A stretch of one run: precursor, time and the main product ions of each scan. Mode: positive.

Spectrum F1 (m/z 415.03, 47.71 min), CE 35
mass/charge | 327.00 | 344.99 | 396.33 | 397.12 | 399.14
INTENSITY | 999 | 90 | 99 | 84 | 31

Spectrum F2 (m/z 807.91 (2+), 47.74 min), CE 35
mass/charge | 395.43 | 494.35 | 565.38 | 609.45 | 693.24 | 708.51 | 789.12 | 790.17 | 889.63 | 922.68 | 988.62 | 1006.62 | 1050.78 | 1220.64
INTENSITY | 349 | 306 | 522 | 709 | 426 | 558 | 539 | 914 | 326 | 739 | 370 | 333 | 999 | 491

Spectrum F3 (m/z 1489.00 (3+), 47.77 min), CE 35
mass/charge | 656.38 | 843.63 | 926.67 | 942.39 | 1318.17 | 1348.97 | 1354.44 | 1405.55 | 1872.12 | 1968.93
INTENSITY | 229 | 604 | 458 | 999 | 417 | 337 | 181 | 221 | 347 | 794

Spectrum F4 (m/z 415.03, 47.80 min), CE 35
mass/charge | 326.99 | 344.46 | 345.17 | 396.12 | 396.96 | 399.09
INTENSITY | 999 | 145 | 32 | 47 | 156 | 48

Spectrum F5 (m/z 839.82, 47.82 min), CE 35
mass/charge | 774.81 | 780.15 | 785.18 | 786.24 | 795.42 | 796.40 | 802.56 | 804.03 | 810.22 | 813.19 | 814.01 | 821.07 | 821.87 | 826.98
INTENSITY | 417 | 654 | 561 | 542 | 999 | 393 | 505 | 478 | 345 | 801 | 444 | 619 | 526 | 947

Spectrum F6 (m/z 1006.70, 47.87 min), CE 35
mass/charge | 800.05 | 978.52 | 979.13 | 979.76 | 980.74 | 981.68 | 982.62 | 986.19 | 988.29 | 989.44 | 990.20 | 991.14 | 992.30
INTENSITY | 35 | 113 | 108 | 999 | 218 | 99 | 36 | 33 | 59 | 253 | 270 | 43 | 43

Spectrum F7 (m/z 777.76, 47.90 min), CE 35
mass/charge | 662.77 | 675.64 | 717.92 | 730.79 | 733.77 | 745.99 | 754.03 | 755.49 | 757.19 | 759.23 | 760.09 | 761.00 | 763.12 | 765.29
INTENSITY | 256 | 173 | 159 | 140 | 173 | 188 | 231 | 155 | 195 | 999 | 200 | 151 | 376 | 214

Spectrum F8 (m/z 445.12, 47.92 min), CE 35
mass/charge | 331.04 | 341.13 | 350.95 | 356.81 | 358.82 | 386.00 | 398.82 | 401.15 | 426.35 | 427.06 | 428.55 | 429.16
INTENSITY | 31 | 283 | 53 | 35 | 56 | 90 | 45 | 67 | 138 | 412 | 337 | 999

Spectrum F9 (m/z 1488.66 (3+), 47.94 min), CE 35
mass/charge | 881.08 | 1024.27 | 1136.72 | 1150.49 | 1230.33 | 1277.55 | 1294.11 | 1297.95 | 1315.78 | 1407.02 | 1415.25 | 1467.79 | 1471.79 | 1659.56
INTENSITY | 405 | 93 | 999 | 334 | 66 | 58 | 547 | 183 | 313 | 215 | 111 | 675 | 77 | 201

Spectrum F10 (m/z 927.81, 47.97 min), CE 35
mass/charge | 758.32 | 772.13 | 780.37 | 813.52 | 845.49 | 894.73 | 897.04 | 902.82 | 903.91 | 909.27 | 910.34 | 912.17 | 913.10 | 915.10
INTENSITY | 434 | 287 | 308 | 511 | 518 | 922 | 324 | 316 | 999 | 845 | 338 | 383 | 453 | 410

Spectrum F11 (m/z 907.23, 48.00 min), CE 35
mass/charge | 859.72 | 861.68 | 865.11 | 868.60 | 871.25 | 873.04 | 882.96 | 884.29 | 886.38 | 887.33 | 888.63 | 890.59 | 892.63 | 894.34
INTENSITY | 229 | 999 | 342 | 231 | 239 | 409 | 286 | 693 | 206 | 198 | 208 | 185 | 255 | 241

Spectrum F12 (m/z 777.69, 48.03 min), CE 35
mass/charge | 662.98 | 684.25 | 717.88 | 731.90 | 735.05 | 754.72 | 757.09 | 757.90 | 759.21 | 759.93 | 760.63 | 761.70 | 764.43 | 766.18
INTENSITY | 323 | 333 | 338 | 297 | 346 | 999 | 301 | 610 | 887 | 620 | 346 | 317 | 517 | 499

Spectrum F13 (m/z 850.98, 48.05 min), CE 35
mass/charge | 737.13 | 738.00 | 792.79 | 805.85 | 807.42 | 815.18 | 826.23 | 828.01 | 832.99 | 833.91 | 834.81 | 836.32 | 837.19 | 837.86
INTENSITY | 441 | 299 | 477 | 314 | 423 | 466 | 392 | 907 | 655 | 999 | 605 | 955 | 842 | 848

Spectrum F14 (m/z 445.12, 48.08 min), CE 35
mass/charge | 341.15 | 350.99 | 385.46 | 386.13 | 399.13 | 403.65 | 408.97 | 416.89 | 425.29 | 426.41 | 427.11 | 428.45 | 429.18 | 444.87
INTENSITY | 254 | 84 | 50 | 59 | 34 | 62 | 64 | 40 | 41 | 129 | 434 | 280 | 999 | 70

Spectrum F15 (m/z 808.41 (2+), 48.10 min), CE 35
mass/charge | 609.51 | 693.83 | 708.54 | 749.31 | 787.59 | 789.76 | 790.60 | 889.62 | 937.04 | 988.53 | 1015.71 | 1032.57 | 1050.67 | 1202.62
INTENSITY | 857 | 359 | 530 | 313 | 423 | 562 | 999 | 308 | 301 | 488 | 367 | 366 | 460 | 338

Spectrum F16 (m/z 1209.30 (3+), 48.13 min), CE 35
mass/charge | 1100.33 | 1152.63 | 1154.57 | 1190.80 | 1193.86 | 1254.30 | 1262.44 | 1274.92 | 1292.92 | 1307.49 | 1318.89 | 1449.60 | 1458.43 | 1500.17
INTENSITY | 423 | 455 | 841 | 422 | 456 | 895 | 573 | 536 | 656 | 999 | 462 | 679 | 442 | 508

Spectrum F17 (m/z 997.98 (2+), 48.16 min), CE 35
mass/charge | 851.99 | 915.81 | 939.44 | 946.45 | 963.36 | 964.65 | 975.80 | 979.99 | 980.79 | 984.34 | 1056.03 | 1080.48 | 1085.99 | 1104.70
INTENSITY | 226 | 223 | 287 | 303 | 569 | 232 | 339 | 999 | 575 | 470 | 236 | 650 | 252 | 437

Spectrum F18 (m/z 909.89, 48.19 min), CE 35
mass/charge | 850.48 | 861.37 | 865.14 | 872.98 | 874.22 | 875.76 | 884.28 | 885.71 | 890.03 | 891.14 | 891.97 | 893.55 | 895.77 | 896.56
INTENSITY | 716 | 689 | 804 | 587 | 746 | 999 | 786 | 553 | 675 | 701 | 612 | 573 | 907 | 569

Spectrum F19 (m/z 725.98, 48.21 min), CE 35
mass/charge | 610.96 | 612.03 | 648.41 | 663.68 | 666.73 | 680.12 | 681.50 | 686.40 | 688.38 | 690.27 | 695.00 | 707.16 | 708.03 | 715.63
INTENSITY | 181 | 271 | 193 | 187 | 999 | 199 | 226 | 191 | 221 | 216 | 269 | 932 | 592 | 201

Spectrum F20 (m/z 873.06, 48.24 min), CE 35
mass/charge | 628.22 | 758.61 | 816.53 | 824.23 | 829.22 | 835.67 | 839.29 | 840.96 | 850.81 | 854.14 | 857.86 | 858.54 | 860.03 | 861.44
INTENSITY | 255 | 377 | 362 | 299 | 375 | 446 | 269 | 339 | 245 | 820 | 649 | 653 | 999 | 987

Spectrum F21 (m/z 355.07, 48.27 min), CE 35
mass/charge | 267.13 | 284.87 | 337.05 | 339.18
INTENSITY | 999 | 171 | 48 | 53

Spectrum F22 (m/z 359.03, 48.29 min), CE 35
mass/charge | 267.95 | 269.12 | 270.02 | 270.96 | 288.06 | 314.90 | 327.19 | 340.95 | 342.03 | 358.68
INTENSITY | 53 | 138 | 170 | 76 | 35 | 37 | 65 | 999 | 39 | 75

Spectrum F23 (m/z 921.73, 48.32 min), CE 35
mass/charge | 807.17 | 832.46 | 850.53 | 864.86 | 871.74 | 895.72 | 897.84 | 899.29 | 900.69 | 902.89 | 903.72 | 904.47 | 907.27 | 909.03
INTENSITY | 45 | 45 | 42 | 55 | 53 | 60 | 999 | 180 | 69 | 171 | 67 | 79 | 252 | 62

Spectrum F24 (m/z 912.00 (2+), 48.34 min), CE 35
mass/charge | 462.40 | 575.41 | 609.60 | 646.60 | 717.60 | 789.52 | 798.46 | 804.55 | 1004.65 | 1214.89 | 1301.92 | 1361.87 | 1449.00 | 1595.97
INTENSITY | 337 | 188 | 114 | 163 | 206 | 140 | 386 | 365 | 176 | 999 | 622 | 276 | 305 | 109

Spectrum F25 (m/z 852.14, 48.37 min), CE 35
mass/charge | 704.79 | 738.00 | 792.12 | 793.03 | 800.46 | 806.32 | 814.34 | 827.36 | 830.04 | 830.80 | 833.17 | 833.84 | 837.89 | 839.01
INTENSITY | 171 | 136 | 255 | 182 | 283 | 203 | 264 | 999 | 284 | 251 | 532 | 586 | 579 | 138

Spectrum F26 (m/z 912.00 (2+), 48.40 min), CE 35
mass/charge | 375.24 | 462.30 | 575.48 | 609.35 | 646.50 | 798.74 | 804.51 | 1214.79 | 1215.98 | 1301.91 | 1361.74 | 1448.87 | 1449.90 | 1595.93
INTENSITY | 230 | 356 | 221 | 184 | 226 | 418 | 488 | 999 | 366 | 610 | 217 | 277 | 186 | 222

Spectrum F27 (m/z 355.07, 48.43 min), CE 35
mass/charge | 267.06 | 285.00 | 337.03 | 339.06
INTENSITY | 999 | 150 | 46 | 47

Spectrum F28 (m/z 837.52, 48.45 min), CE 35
mass/charge | 783.42 | 793.72 | 798.66 | 804.20 | 807.27 | 808.83 | 813.13 | 817.44 | 818.68 | 819.48 | 820.34 | 822.29 | 823.47 | 824.91
INTENSITY | 897 | 999 | 250 | 381 | 248 | 290 | 687 | 253 | 334 | 245 | 245 | 283 | 462 | 364

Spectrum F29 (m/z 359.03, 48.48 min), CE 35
mass/charge | 240.28 | 268.01 | 269.01 | 269.95 | 271.00 | 327.05 | 339.22 | 341.00 | 342.12 | 342.99 | 359.07
INTENSITY | 40 | 70 | 85 | 159 | 53 | 98 | 33 | 999 | 46 | 42 | 69

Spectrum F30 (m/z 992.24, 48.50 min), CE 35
mass/charge | 847.91 | 888.10 | 900.84 | 930.37 | 943.75 | 947.58 | 953.21 | 957.54 | 970.44 | 972.01 | 974.01 | 974.69 | 977.86 | 979.59
INTENSITY | 416 | 810 | 460 | 409 | 429 | 507 | 554 | 999 | 980 | 612 | 499 | 651 | 533 | 775

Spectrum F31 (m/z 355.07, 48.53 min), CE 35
mass/charge | 267.01 | 284.98 | 336.84 | 339.03
INTENSITY | 999 | 146 | 56 | 44

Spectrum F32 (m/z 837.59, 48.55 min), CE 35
mass/charge | 771.60 | 783.34 | 784.19 | 793.95 | 803.95 | 808.93 | 810.45 | 813.05 | 818.69 | 820.19 | 821.88 | 823.61 | 824.52 | 825.86
INTENSITY | 551 | 712 | 492 | 982 | 757 | 511 | 448 | 999 | 484 | 450 | 427 | 965 | 853 | 910

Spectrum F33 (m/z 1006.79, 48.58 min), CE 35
mass/charge | 979.28 | 980.04 | 980.89 | 982.31 | 988.01 | 989.02 | 990.44 | 991.15 | 993.09
INTENSITY | 166 | 999 | 264 | 66 | 125 | 58 | 75 | 83 | 40

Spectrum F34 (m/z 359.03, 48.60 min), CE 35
mass/charge | 264.88 | 268.22 | 269.00 | 269.91 | 270.98 | 299.11 | 318.07 | 326.98 | 341.02 | 342.07 | 358.69
INTENSITY | 30 | 69 | 116 | 175 | 45 | 36 | 62 | 88 | 999 | 65 | 100

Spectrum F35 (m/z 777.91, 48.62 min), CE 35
mass/charge | 684.77 | 715.50 | 733.09 | 741.27 | 745.34 | 746.27 | 754.81 | 758.03 | 758.83 | 759.65 | 761.96 | 763.25 | 765.04 | 766.37
INTENSITY | 222 | 309 | 341 | 370 | 410 | 224 | 250 | 341 | 753 | 999 | 345 | 265 | 831 | 593

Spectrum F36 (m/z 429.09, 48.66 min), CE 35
mass/charge | 319.02 | 341.09 | 358.76 | 411.06
INTENSITY | 46 | 999 | 122 | 60

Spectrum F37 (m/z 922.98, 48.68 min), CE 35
mass/charge | 879.73 | 894.50 | 895.91 | 897.26 | 898.09 | 898.93 | 900.06 | 903.51 | 904.20 | 905.24 | 906.37 | 907.35 | 908.68 | 909.60
INTENSITY | 61 | 127 | 55 | 123 | 999 | 348 | 61 | 100 | 57 | 88 | 120 | 628 | 65 | 78

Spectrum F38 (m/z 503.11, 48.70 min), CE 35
mass/charge | 221.15 | 265.00 | 280.99 | 298.54 | 341.17 | 389.00 | 408.96 | 415.04 | 444.05 | 484.93 | 502.84
INTENSITY | 76 | 43 | 999 | 109 | 108 | 44 | 32 | 258 | 65 | 328 | 31

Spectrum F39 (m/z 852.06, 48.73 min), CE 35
mass/charge | 728.76 | 791.03 | 795.04 | 824.53 | 826.69 | 827.69 | 829.22 | 830.12 | 833.14 | 834.04 | 834.87 | 836.54 | 837.65 | 839.67
INTENSITY | 178 | 202 | 185 | 337 | 188 | 440 | 859 | 234 | 999 | 325 | 140 | 423 | 237 | 334

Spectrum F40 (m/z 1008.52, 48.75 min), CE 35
mass/charge | 685.53 | 810.44 | 953.77 | 956.39 | 975.74 | 979.46 | 981.33 | 981.98 | 983.24 | 983.92 | 990.12 | 991.78 | 993.80 | 995.56
INTENSITY | 71 | 71 | 144 | 139 | 80 | 93 | 999 | 434 | 810 | 95 | 220 | 631 | 180 | 85

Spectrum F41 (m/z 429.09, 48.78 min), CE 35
mass/charge | 318.95 | 341.16 | 358.56 | 410.26 | 411.03
INTENSITY | 71 | 999 | 113 | 31 | 96

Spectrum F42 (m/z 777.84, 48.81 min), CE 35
mass/charge | 663.00 | 684.92 | 718.11 | 735.37 | 741.64 | 755.69 | 757.32 | 758.44 | 759.17 | 760.23 | 761.49 | 763.22 | 764.59 | 765.94
INTENSITY | 317 | 173 | 194 | 306 | 324 | 387 | 175 | 254 | 550 | 470 | 312 | 999 | 805 | 469

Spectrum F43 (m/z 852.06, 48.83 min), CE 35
mass/charge | 659.36 | 732.50 | 737.21 | 794.81 | 808.34 | 821.09 | 824.01 | 827.37 | 829.20 | 833.47 | 834.45 | 836.54 | 837.52 | 839.24
INTENSITY | 298 | 320 | 225 | 305 | 380 | 392 | 286 | 415 | 702 | 999 | 408 | 470 | 659 | 375

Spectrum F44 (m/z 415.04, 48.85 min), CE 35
mass/charge | 327.01 | 344.66 | 396.33 | 397.08 | 399.19
INTENSITY | 999 | 136 | 91 | 114 | 44

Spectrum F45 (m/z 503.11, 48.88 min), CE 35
mass/charge | 221.03 | 265.10 | 281.06 | 298.57 | 341.17 | 415.22 | 442.84 | 461.73 | 467.08 | 484.21 | 484.99
INTENSITY | 65 | 70 | 999 | 63 | 98 | 247 | 45 | 38 | 48 | 93 | 194

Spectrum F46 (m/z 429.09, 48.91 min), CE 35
mass/charge | 318.95 | 341.03 | 358.68 | 411.06
INTENSITY | 52 | 999 | 111 | 70

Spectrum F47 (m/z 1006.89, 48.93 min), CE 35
mass/charge | 931.25 | 951.57 | 967.28 | 977.64 | 979.30 | 980.53 | 984.42 | 985.16 | 986.28 | 987.93 | 989.53 | 990.26 | 990.99 | 991.63
INTENSITY | 56 | 59 | 49 | 136 | 999 | 572 | 47 | 46 | 39 | 60 | 859 | 298 | 73 | 73

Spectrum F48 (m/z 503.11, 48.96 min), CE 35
mass/charge | 221.08 | 281.18 | 298.89 | 341.07 | 388.92 | 408.90 | 415.01 | 443.06 | 444.04 | 466.89 | 482.61 | 484.35 | 485.15
INTENSITY | 76 | 999 | 64 | 112 | 47 | 46 | 309 | 44 | 52 | 70 | 33 | 55 | 145

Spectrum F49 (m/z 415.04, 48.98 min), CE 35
mass/charge | 320.89 | 326.97 | 344.15 | 345.01 | 396.33 | 397.09 | 399.06
INTENSITY | 32 | 999 | 52 | 77 | 79 | 141 | 51

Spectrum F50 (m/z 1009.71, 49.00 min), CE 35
mass/charge | 873.13 | 888.86 | 910.16 | 943.45 | 954.20 | 957.71 | 959.50 | 971.23 | 977.39 | 979.92 | 981.84 | 983.36 | 990.69 | 992.09
INTENSITY | 97 | 80 | 97 | 158 | 226 | 130 | 88 | 93 | 135 | 395 | 530 | 444 | 158 | 999

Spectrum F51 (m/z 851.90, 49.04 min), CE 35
mass/charge | 738.03 | 783.52 | 802.88 | 806.35 | 812.82 | 825.79 | 827.75 | 829.24 | 831.24 | 833.28 | 834.43 | 837.54 | 838.45 | 841.84
INTENSITY | 128 | 103 | 245 | 145 | 150 | 128 | 343 | 999 | 159 | 997 | 543 | 461 | 162 | 204

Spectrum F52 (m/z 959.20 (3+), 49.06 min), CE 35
mass/charge | 357.26 | 839.36 | 927.55 | 937.09 | 939.51 | 941.22 | 944.89 | 1030.77 | 1087.68 | 1124.63 | 1131.72 | 1260.09 | 1277.84 | 1678.24
INTENSITY | 360 | 330 | 528 | 493 | 425 | 477 | 333 | 999 | 432 | 578 | 483 | 884 | 326 | 504

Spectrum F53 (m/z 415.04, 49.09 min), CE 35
mass/charge | 327.09 | 344.71 | 396.34 | 397.08 | 399.15
INTENSITY | 999 | 136 | 74 | 130 | 54

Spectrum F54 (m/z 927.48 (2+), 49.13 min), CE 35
mass/charge | 869.43 | 902.37 | 908.55 | 912.52 | 976.30 | 978.04 | 980.63 | 982.59 | 983.45 | 990.72 | 994.04 | 995.04 | 1005.35 | 1016.28
INTENSITY | 216 | 513 | 504 | 222 | 209 | 322 | 343 | 477 | 999 | 264 | 764 | 385 | 224 | 203

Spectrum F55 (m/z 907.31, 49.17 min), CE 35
mass/charge | 861.42 | 862.12 | 865.37 | 866.41 | 871.65 | 873.05 | 882.99 | 884.69 | 887.08 | 889.32 | 891.58 | 892.78 | 893.79 | 894.45
INTENSITY | 449 | 265 | 356 | 204 | 207 | 999 | 214 | 357 | 200 | 198 | 233 | 232 | 205 | 309

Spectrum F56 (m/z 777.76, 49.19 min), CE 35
mass/charge | 642.98 | 663.03 | 717.97 | 731.11 | 739.10 | 742.24 | 744.48 | 756.20 | 757.23 | 759.13 | 760.11 | 761.77 | 762.92 | 764.03
INTENSITY | 184 | 200 | 299 | 235 | 189 | 252 | 293 | 217 | 196 | 999 | 719 | 376 | 711 | 411

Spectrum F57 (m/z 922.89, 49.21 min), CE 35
mass/charge | 861.63 | 865.14 | 879.21 | 892.93 | 897.02 | 898.20 | 899.21 | 900.40 | 902.66 | 903.72 | 904.84 | 907.66 | 908.61 | 911.68
INTENSITY | 115 | 92 | 114 | 136 | 190 | 999 | 382 | 124 | 120 | 274 | 243 | 331 | 199 | 100

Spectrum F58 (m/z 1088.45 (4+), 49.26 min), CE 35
mass/charge | 972.97 | 1021.20 | 1043.92 | 1062.73 | 1064.74 | 1148.86 | 1159.97 | 1180.10 | 1187.77 | 1211.67 | 1214.72 | 1253.75 | 1318.19 | 1359.44
INTENSITY | 507 | 500 | 655 | 573 | 469 | 548 | 999 | 457 | 542 | 579 | 736 | 534 | 498 | 458

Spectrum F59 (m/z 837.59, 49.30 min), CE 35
mass/charge | 771.44 | 773.05 | 783.38 | 793.91 | 797.72 | 804.02 | 805.21 | 811.91 | 813.21 | 814.90 | 815.88 | 816.76 | 818.96 | 819.93
INTENSITY | 333 | 241 | 999 | 894 | 259 | 692 | 243 | 251 | 871 | 372 | 269 | 240 | 363 | 348

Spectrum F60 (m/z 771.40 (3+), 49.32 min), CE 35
mass/charge | 663.38 | 734.45 | 752.96 | 847.59 | 962.61 | 1019.67 | 1020.67 | 1036.44 | 1049.76 | 1083.93 | 1093.00 | 1132.75 | 1180.72 | 1181.80
INTENSITY | 262 | 714 | 203 | 215 | 274 | 999 | 377 | 495 | 173 | 347 | 678 | 267 | 279 | 174

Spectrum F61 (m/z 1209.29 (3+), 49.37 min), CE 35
mass/charge | 1105.41 | 1155.16 | 1177.10 | 1187.47 | 1190.79 | 1259.92 | 1269.76 | 1333.21 | 1346.96 | 1349.10 | 1387.55 | 1472.69 | 1475.63 | 1531.89
INTENSITY | 495 | 703 | 999 | 517 | 612 | 523 | 509 | 496 | 776 | 823 | 586 | 632 | 563 | 633

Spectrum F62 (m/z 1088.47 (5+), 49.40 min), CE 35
mass/charge | 964.34 | 1008.80 | 1010.69 | 1043.23 | 1071.45 | 1072.56 | 1121.33 | 1132.68 | 1136.66 | 1160.03 | 1192.93 | 1220.51 | 1251.52 | 1370.04
INTENSITY | 494 | 477 | 537 | 582 | 482 | 765 | 681 | 493 | 682 | 999 | 610 | 487 | 486 | 606

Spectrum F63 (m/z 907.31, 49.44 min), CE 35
mass/charge | 850.06 | 857.82 | 861.89 | 866.94 | 870.61 | 873.20 | 882.77 | 883.88 | 884.55 | 885.99 | 887.15 | 888.71 | 892.93 | 894.03
INTENSITY | 398 | 313 | 999 | 600 | 307 | 684 | 788 | 596 | 846 | 392 | 340 | 420 | 569 | 472

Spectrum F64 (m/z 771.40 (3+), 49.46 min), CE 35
mass/charge | 663.41 | 734.37 | 735.60 | 753.51 | 754.42 | 760.40 | 822.67 | 962.70 | 1019.66 | 1020.63 | 1036.40 | 1092.75 | 1093.47 | 1180.88
INTENSITY | 326 | 712 | 566 | 999 | 302 | 269 | 295 | 278 | 864 | 458 | 459 | 325 | 465 | 305

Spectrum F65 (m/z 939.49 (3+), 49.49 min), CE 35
mass/charge | 535.77 | 585.57 | 909.76 | 916.22 | 920.93 | 922.02 | 1016.59 | 1023.54 | 1069.57 | 1077.08 | 1079.03 | 1125.39 | 1236.71 | 1301.81
INTENSITY | 274 | 440 | 429 | 300 | 999 | 391 | 540 | 639 | 380 | 399 | 373 | 409 | 340 | 370

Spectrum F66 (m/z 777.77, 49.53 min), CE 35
mass/charge | 662.74 | 717.89 | 733.13 | 751.76 | 755.27 | 757.32 | 758.46 | 759.26 | 759.88 | 760.51 | 763.46 | 764.69 | 765.44 | 767.80
INTENSITY | 510 | 686 | 530 | 731 | 418 | 520 | 719 | 985 | 599 | 571 | 746 | 414 | 999 | 450

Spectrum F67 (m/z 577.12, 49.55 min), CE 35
mass/charge | 221.22 | 281.02 | 355.18 | 415.12 | 463.02 | 483.04 | 489.13 | 517.88 | 530.98 | 541.05 | 557.11 | 558.41 | 559.19 | 560.23
INTENSITY | 321 | 213 | 220 | 304 | 287 | 170 | 147 | 451 | 276 | 179 | 234 | 576 | 999 | 135

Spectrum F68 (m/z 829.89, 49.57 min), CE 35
mass/charge | 715.09 | 736.38 | 754.14 | 755.69 | 763.57 | 769.91 | 783.68 | 795.13 | 796.96 | 802.64 | 808.59 | 810.73 | 811.65 | 812.46
INTENSITY | 507 | 189 | 206 | 259 | 194 | 193 | 155 | 180 | 263 | 196 | 181 | 437 | 999 | 161

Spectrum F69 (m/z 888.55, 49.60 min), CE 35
mass/charge | 774.12 | 793.94 | 823.85 | 828.85 | 831.40 | 846.62 | 851.61 | 855.93 | 859.26 | 861.95 | 869.64 | 870.77 | 875.26 | 877.68
INTENSITY | 174 | 266 | 397 | 423 | 156 | 259 | 323 | 231 | 312 | 248 | 269 | 999 | 209 | 295

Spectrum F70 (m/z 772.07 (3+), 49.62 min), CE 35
mass/charge | 677.77 | 711.82 | 712.93 | 734.37 | 753.39 | 754.21 | 761.28 | 813.67 | 910.39 | 980.36 | 1019.60 | 1036.46 | 1092.73 | 1093.40
INTENSITY | 356 | 286 | 385 | 317 | 999 | 334 | 355 | 315 | 287 | 391 | 357 | 398 | 277 | 326

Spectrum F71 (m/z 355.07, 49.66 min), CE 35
mass/charge | 267.04 | 284.94 | 337.06 | 339.18
INTENSITY | 999 | 172 | 45 | 41

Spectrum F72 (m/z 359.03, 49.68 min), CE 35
mass/charge | 268.03 | 269.01 | 269.99 | 270.92 | 286.97 | 287.99 | 315.00 | 317.49 | 318.11 | 327.09 | 339.09 | 340.97 | 342.19 | 358.79
INTENSITY | 50 | 185 | 212 | 69 | 42 | 38 | 31 | 32 | 37 | 85 | 43 | 999 | 66 | 77

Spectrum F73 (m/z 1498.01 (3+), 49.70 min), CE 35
mass/charge | 795.10 | 1021.31 | 1165.06 | 1283.09 | 1311.26 | 1392.54 | 1398.42 | 1479.94 | 1480.84 | 1844.92 | 1874.02 | 1918.19 | 1959.31
INTENSITY | 324 | 248 | 807 | 382 | 368 | 339 | 260 | 493 | 191 | 999 | 926 | 866 | 247

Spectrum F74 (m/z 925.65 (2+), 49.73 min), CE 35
mass/charge | 898.42 | 900.27 | 907.17 | 908.65 | 909.67 | 980.32 | 981.36 | 982.09 | 983.51 | 985.57 | 986.74 | 992.16 | 1057.96 | 1068.51
INTENSITY | 220 | 118 | 180 | 87 | 155 | 190 | 444 | 999 | 414 | 88 | 94 | 296 | 105 | 141

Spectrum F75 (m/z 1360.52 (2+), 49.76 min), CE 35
mass/charge | 1246.01 | 1265.07 | 1290.76 | 1292.88 | 1312.79 | 1328.81 | 1367.63 | 1428.38 | 1449.62 | 1457.64 | 1472.74 | 1499.41 | 1618.86 | 1900.19
INTENSITY | 492 | 406 | 544 | 999 | 581 | 425 | 456 | 532 | 784 | 795 | 363 | 418 | 400 | 873

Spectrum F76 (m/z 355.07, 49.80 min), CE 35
mass/charge | 267.07 | 284.88 | 336.91 | 339.18
INTENSITY | 999 | 177 | 58 | 34

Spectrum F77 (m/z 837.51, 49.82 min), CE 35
mass/charge | 725.56 | 751.14 | 771.50 | 783.28 | 791.34 | 793.80 | 800.99 | 804.13 | 809.04 | 813.04 | 814.71 | 819.04 | 820.83 | 823.30
INTENSITY | 136 | 163 | 247 | 999 | 157 | 350 | 204 | 384 | 468 | 195 | 160 | 493 | 203 | 320

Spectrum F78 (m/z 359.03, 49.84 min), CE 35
mass/charge | 268.07 | 269.00 | 270.07 | 271.12 | 287.01 | 315.05 | 317.89 | 327.04 | 340.97 | 358.63
INTENSITY | 54 | 135 | 190 | 83 | 50 | 32 | 42 | 87 | 999 | 81

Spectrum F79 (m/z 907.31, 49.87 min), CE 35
mass/charge | 850.21 | 860.06 | 861.63 | 864.68 | 865.59 | 871.04 | 872.96 | 873.83 | 882.68 | 884.38 | 886.18 | 888.83 | 893.84 | 894.70
INTENSITY | 539 | 595 | 988 | 332 | 404 | 447 | 999 | 420 | 576 | 897 | 381 | 348 | 385 | 325

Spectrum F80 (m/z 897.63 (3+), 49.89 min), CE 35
mass/charge | 798.40 | 824.51 | 870.87 | 873.15 | 875.10 | 878.76 | 879.70 | 957.58 | 968.22 | 970.02 | 972.30 | 992.61 | 1091.10 | 1098.79
INTENSITY | 788 | 628 | 563 | 438 | 616 | 726 | 999 | 433 | 467 | 917 | 645 | 454 | 642 | 473

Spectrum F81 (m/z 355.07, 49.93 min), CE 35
mass/charge | 267.03 | 285.07 | 337.13 | 339.08
INTENSITY | 999 | 137 | 47 | 38

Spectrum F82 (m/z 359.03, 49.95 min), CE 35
mass/charge | 268.10 | 269.14 | 270.10 | 271.02 | 286.84 | 312.93 | 327.09 | 338.90 | 341.00 | 341.93 | 342.99 | 359.04
INTENSITY | 41 | 134 | 157 | 53 | 36 | 33 | 103 | 31 | 999 | 42 | 37 | 53

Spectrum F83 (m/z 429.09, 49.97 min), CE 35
mass/charge | 319.01 | 341.09 | 358.61 | 410.42 | 411.15
INTENSITY | 70 | 999 | 121 | 47 | 69

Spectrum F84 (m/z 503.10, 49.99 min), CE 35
mass/charge | 221.11 | 281.12 | 298.86 | 341.18 | 415.15 | 443.33 | 444.15 | 462.03 | 484.27 | 485.04 | 485.86
INTENSITY | 67 | 999 | 59 | 127 | 268 | 60 | 40 | 32 | 66 | 202 | 40

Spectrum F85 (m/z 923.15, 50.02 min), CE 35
mass/charge | 823.86 | 863.86 | 877.47 | 879.07 | 880.42 | 892.00 | 894.74 | 898.02 | 899.09 | 900.45 | 904.97 | 907.40 | 908.31 | 911.88
INTENSITY | 80 | 88 | 143 | 92 | 90 | 95 | 142 | 999 | 395 | 67 | 149 | 411 | 128 | 128

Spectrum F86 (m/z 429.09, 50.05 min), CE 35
mass/charge | 318.94 | 341.06 | 358.49 | 410.57 | 411.20
INTENSITY | 53 | 999 | 118 | 40 | 67

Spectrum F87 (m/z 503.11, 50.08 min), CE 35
mass/charge | 221.04 | 265.13 | 281.05 | 298.62 | 341.07 | 408.93 | 415.16 | 443.22 | 444.09 | 456.91 | 467.02 | 483.22 | 484.48 | 485.11
INTENSITY | 80 | 41 | 999 | 62 | 117 | 45 | 335 | 73 | 68 | 34 | 35 | 43 | 73 | 222

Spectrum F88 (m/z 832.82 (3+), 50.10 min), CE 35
mass/charge | 342.16 | 524.30 | 542.27 | 751.86 | 773.24 | 815.28 | 952.20 | 978.48 | 1029.02 | 1030.24 | 1078.53 | 1127.12 | 1136.03 | 1137.12
INTENSITY | 33 | 56 | 74 | 44 | 87 | 47 | 36 | 999 | 693 | 37 | 174 | 45 | 990 | 48

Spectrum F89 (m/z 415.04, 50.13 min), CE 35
mass/charge | 326.94 | 344.81 | 396.18 | 397.03 | 399.12
INTENSITY | 999 | 156 | 63 | 136 | 60

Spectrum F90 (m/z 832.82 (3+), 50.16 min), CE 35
mass/charge | 524.08 | 542.37 | 751.90 | 773.30 | 814.60 | 815.34 | 978.16 | 978.83 | 1028.96 | 1029.99 | 1078.53 | 1079.55 | 1135.72 | 1136.37
INTENSITY | 65 | 70 | 87 | 109 | 72 | 62 | 999 | 803 | 907 | 48 | 234 | 54 | 624 | 819

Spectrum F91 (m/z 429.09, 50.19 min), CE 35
mass/charge | 319.05 | 341.08 | 358.57 | 411.09
INTENSITY | 63 | 999 | 129 | 80

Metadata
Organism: Homo sapiens
Mass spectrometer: Thermo LTQ XL
Fraction: gel slice L
Method: gel loaded with 2ug_Protein
Material: sweat
Treatment: exercise on treadmill
This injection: chromatography: Reversed phase; Easy-Spray PepMap 50µm x 150µm, 100Å, 2µm
Study: The in-gel proteomic characterization of exercise-induced sweat - (part III)
Repository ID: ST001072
